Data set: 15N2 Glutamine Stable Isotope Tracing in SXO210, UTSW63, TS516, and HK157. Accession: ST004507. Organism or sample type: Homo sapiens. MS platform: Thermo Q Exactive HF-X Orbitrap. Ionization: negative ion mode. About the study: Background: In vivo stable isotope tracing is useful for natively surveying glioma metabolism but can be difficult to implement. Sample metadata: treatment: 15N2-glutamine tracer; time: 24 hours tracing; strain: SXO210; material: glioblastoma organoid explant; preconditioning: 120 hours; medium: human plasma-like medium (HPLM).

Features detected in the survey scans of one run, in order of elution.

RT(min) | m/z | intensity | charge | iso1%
7.48 | 212.024 | 6.4e4 | - | -
7.48 | 218.778 | 5.4e4 | - | -
7.48 | 99.045 | 4.8e4 | - | -
7.50 | 116.973 | 3.3e5 | - | -
7.50 | 76.970 | 3.2e5 | - | -
7.50 | 137.941 | 2.2e5 | - | -
7.50 | 214.783 | 2.2e5 | - | -
7.50 | 340.924 | 1.5e5 | - | -
7.50 | 418.902 | 1.1e5 | - | -
7.50 | 154.967 | 9.7e4 | - | -
7.50 | 121.026 | 6.8e4 | - | -
7.50 | 210.939 | 6.5e4 | - | -
7.50 | 335.902 | 6.4e4 | - | -
7.50 | 440.884 | 5.9e4 | - | -
7.50 | 167.837 | 5.2e4 | - | -
7.50 | 328.925 | 4.8e4 | - | -
7.50 | 343.995 | 4.7e4 | - | -
7.52 | 200.024 | 2.9e5 | - | -
7.52 | 283.069 | 1.4e5 | - | -
7.52 | 100.986 | 1.0e5 | - | -
7.52 | 89.009 | 7.9e4 | - | -
7.52 | 337.898 | 7.6e4 | - | -
7.52 | 133.992 | 5.1e4 | - | -
7.52 | 176.984 | 5.1e4 | - | -
7.54 | 232.979 | 8.5e5 | - | -
7.54 | 194.906 | 7.2e5 | - | -
7.54 | 173.958 | 6.4e5 | - | -
7.54 | 286.912 | 6.2e5 | - | -
7.54 | 292.892 | 5.0e5 | - | -
7.54 | 174.955 | 4.5e5 | - | -
7.54 | 265.148 | 3.9e5 | 1 | 15
7.54 | 311.169 | 3.8e5 | 1 | 21
7.54 | 325.185 | 3.8e5 | 1 | 21
7.54 | 288.909 | 3.0e5 | - | -
7.54 | 310.902 | 2.7e5 | - | -
7.54 | 233.924 | 2.6e5 | - | -
7.54 | 272.883 | 2.5e5 | - | -
7.54 | 370.869 | 1.8e5 | - | -
7.54 | 234.922 | 1.6e5 | - | -
7.54 | 297.153 | 1.3e5 | - | -
7.54 | 254.961 | 1.3e5 | - | -
7.54 | 156.944 | 1.0e5 | - | -
7.54 | 141.049 | 8.1e4 | - | -
7.54 | 364.890 | 8.1e4 | - | -
7.54 | 144.976 | 7.4e4 | - | -
7.54 | 277.051 | 7.3e4 | - | -
7.54 | 167.997 | 6.2e4 | - | -
7.54 | 268.902 | 6.1e4 | - | -
7.54 | 396.866 | 5.9e4 | - | -
7.54 | 96.960 | 5.7e4 | - | -
7.54 | 330.862 | 5.6e4 | - | -
7.54 | 192.088 | 5.4e4 | - | -
7.54 | 274.881 | 5.4e4 | - | -
7.54 | 160.949 | 5.1e4 | - | -
7.56 | 106.041 | 9.0e5 | - | -
7.56 | 209.934 | 4.6e5 | - | -
7.56 | 83.025 | 3.6e5 | - | -
7.56 | 205.029 | 3.1e5 | - | -
7.56 | 109.041 | 2.7e5 | - | -
7.56 | 252.884 | 1.8e5 | - | -
7.56 | 254.882 | 1.7e5 | - | -
7.56 | 155.947 | 1.6e5 | - | -
7.56 | 91.030 | 1.1e5 | - | -
7.56 | 122.976 | 1.0e5 | - | -
7.56 | 233.979 | 9.8e4 | - | -
7.56 | 215.093 | 8.6e4 | - | -
7.56 | 229.072 | 8.3e4 | - | -
7.56 | 195.906 | 8.2e4 | - | -
7.56 | 132.954 | 6.3e4 | - | -
7.56 | 199.134 | 5.8e4 | - | -
7.56 | 123.020 | 5.2e4 | - | -
7.58 | 212.065 | 7.0e5 | - | -
7.58 | 167.024 | 2.7e5 | - | -
7.58 | 250.021 | 1.3e5 | - | -
7.58 | 316.981 | 1.2e5 | - | -
7.58 | 212.075 | 1.2e5 | - | -
7.58 | 77.040 | 1.2e5 | - | -
7.58 | 237.092 | 1.2e5 | - | -
7.58 | 155.038 | 1.1e5 | - | -
7.58 | 411.973 | 1.1e5 | - | -
7.58 | 287.912 | 1.1e5 | - | -
7.58 | 239.004 | 1.1e5 | - | -
7.58 | 246.057 | 6.2e4 | - | -
7.58 | 155.006 | 5.5e4 | - | -
7.58 | 125.024 | 4.7e4 | - | -
7.60 | 235.954 | 3.6e5 | - | -
7.60 | 283.103 | 1.9e5 | - | -
7.60 | 304.016 | 1.7e5 | - | -
7.60 | 234.047 | 1.7e5 | - | -
7.60 | 131.046 | 1.4e5 | - | -
7.60 | 334.992 | 1.0e5 | - | -
7.60 | 343.052 | 8.6e4 | - | -
7.60 | 237.125 | 6.7e4 | - | -
7.60 | 173.082 | 5.1e4 | - | -
7.60 | 94.030 | 5.0e4 | - | -
7.62 | 288.049 | 7.1e5 | - | -
7.62 | 165.058 | 4.3e5 | - | -
7.62 | 112.017 | 3.6e5 | - | -
7.62 | 228.039 | 2.9e5 | - | -
7.62 | 304.028 | 2.0e5 | - | -
7.62 | 95.980 | 1.5e5 | - | -
7.62 | 243.062 | 7.9e4 | - | -
7.62 | 284.111 | 7.8e4 | - | -
7.62 | 169.087 | 6.6e4 | - | -
7.62 | 297.244 | 6.2e4 | - | -
7.62 | 272.098 | 5.6e4 | - | -
7.62 | 225.008 | 5.6e4 | - | -
7.62 | 215.040 | 5.5e4 | - | -
7.62 | 216.088 | 5.3e4 | - | -
7.62 | 94.964 | 5.3e4 | - | -
7.64 | 299.088 | 9.1e5 | 1 | 8
7.64 | 152.044 | 6.7e5 | - | -
7.64 | 96.020 | 1.2e5 | - | -
7.64 | 310.126 | 1.1e5 | - | -
7.64 | 112.040 | 8.9e4 | - | -
7.64 | 134.036 | 8.9e4 | - | -
7.64 | 131.071 | 7.1e4 | - | -
7.64 | 168.043 | 7.0e4 | - | -
7.64 | 141.092 | 5.3e4 | - | -
7.66 | 83.025 | 3.7e5 | - | -
7.66 | 436.166 | 3.5e5 | - | -
7.66 | 114.936 | 2.6e5 | - | -
7.66 | 78.959 | 2.6e5 | - | -
7.66 | 261.132 | 2.4e5 | - | -
7.66 | 215.056 | 1.7e5 | - | -
7.66 | 341.150 | 1.6e5 | - | -
7.66 | 241.092 | 1.5e5 | - | -
7.66 | 191.067 | 1.4e5 | - | -
7.66 | 154.966 | 1.3e5 | - | -
7.66 | 214.045 | 1.1e5 | - | -
7.66 | 300.490 | 8.0e4 | - | -
7.66 | 213.186 | 5.7e4 | - | -
7.66 | 239.140 | 5.7e4 | - | -
7.66 | 189.077 | 4.9e4 | - | -
7.67 | 171.007 | 6.6e5 | - | -
7.67 | 243.083 | 4.6e5 | - | -
7.67 | 318.096 | 3.5e5 | - | -
7.67 | 256.096 | 3.4e5 | - | -
7.67 | 197.022 | 2.9e5 | - | -
7.67 | 178.072 | 2.3e5 | - | -
7.67 | 452.140 | 2.2e5 | - | -
7.67 | 152.996 | 2.0e5 | - | -
7.67 | 166.013 | 1.9e5 | - | -
7.67 | 131.059 | 1.4e5 | - | -
7.67 | 336.047 | 1.4e5 | - | -
7.67 | 341.072 | 1.3e5 | - | -
7.67 | 253.010 | 1.1e5 | - | -
7.67 | 242.085 | 1.1e5 | - | -
7.67 | 147.030 | 1.1e5 | - | -
7.67 | 185.082 | 1.0e5 | - | -
7.67 | 123.009 | 1.0e5 | - | -
7.67 | 227.093 | 9.6e4 | - | -
7.67 | 324.058 | 8.3e4 | - | -
7.67 | 226.049 | 7.2e4 | - | -
7.69 | 292.016 | 9.0e5 | - | -
7.69 | 168.018 | 4.5e5 | - | -
7.69 | 271.102 | 4.2e5 | - | -
7.69 | 298.115 | 3.7e5 | - | -
7.69 | 302.101 | 1.9e5 | - | -
7.69 | 124.015 | 1.8e5 | - | -
7.69 | 72.009 | 1.8e5 | - | -
7.69 | 96.977 | 1.1e5 | - | -
7.69 | 78.959 | 7.2e4 | - | -
7.69 | 287.077 | 6.3e4 | - | -
7.69 | 154.015 | 6.2e4 | - | -
7.69 | 137.036 | 5.9e4 | - | -
7.69 | 329.125 | 4.9e4 | - | -
7.71 | 333.048 | 5.6e5 | - | -
7.71 | 253.915 | 2.5e5 | - | -
7.71 | 413.072 | 2.3e5 | - | -
7.71 | 113.024 | 2.1e5 | - | -
7.71 | 230.017 | 1.7e5 | - | -
7.71 | 251.918 | 1.6e5 | - | -
7.71 | 299.027 | 8.4e4 | - | -
7.71 | 149.046 | 8.1e4 | - | -
7.71 | 340.987 | 5.7e4 | - | -
7.73 | 188.021 | 9.1e5 | - | -
7.73 | 211.001 | 3.6e5 | - | -
7.73 | 190.018 | 2.8e5 | - | -
7.73 | 203.995 | 2.2e5 | - | -
7.73 | 191.056 | 1.3e5 | - | -
7.73 | 361.008 | 1.3e5 | - | -
7.73 | 142.996 | 1.3e5 | - | -
7.73 | 215.093 | 1.2e5 | - | -
7.73 | 355.010 | 1.1e5 | - | -
7.73 | 277.059 | 1.1e5 | - | -
7.73 | 145.999 | 7.2e4 | - | -
7.75 | 89.038 | 7.0e5 | - | -
7.75 | 165.011 | 1.6e5 | - | -
7.75 | 161.046 | 1.0e5 | - | -
7.75 | 163.062 | 7.2e4 | - | -
7.77 | 292.072 | 5.2e5 | - | -
7.77 | 279.004 | 2.5e5 | - | -
7.77 | 294.069 | 2.3e5 | - | -
7.77 | 381.111 | 1.9e5 | - | -
7.77 | 176.826 | 1.3e5 | - | -
7.79 | 110.976 | 9.7e5 | - | -
7.79 | 297.973 | 9.1e5 | - | -
7.79 | 254.882 | 8.0e5 | - | -
7.79 | 252.884 | 7.9e5 | - | -
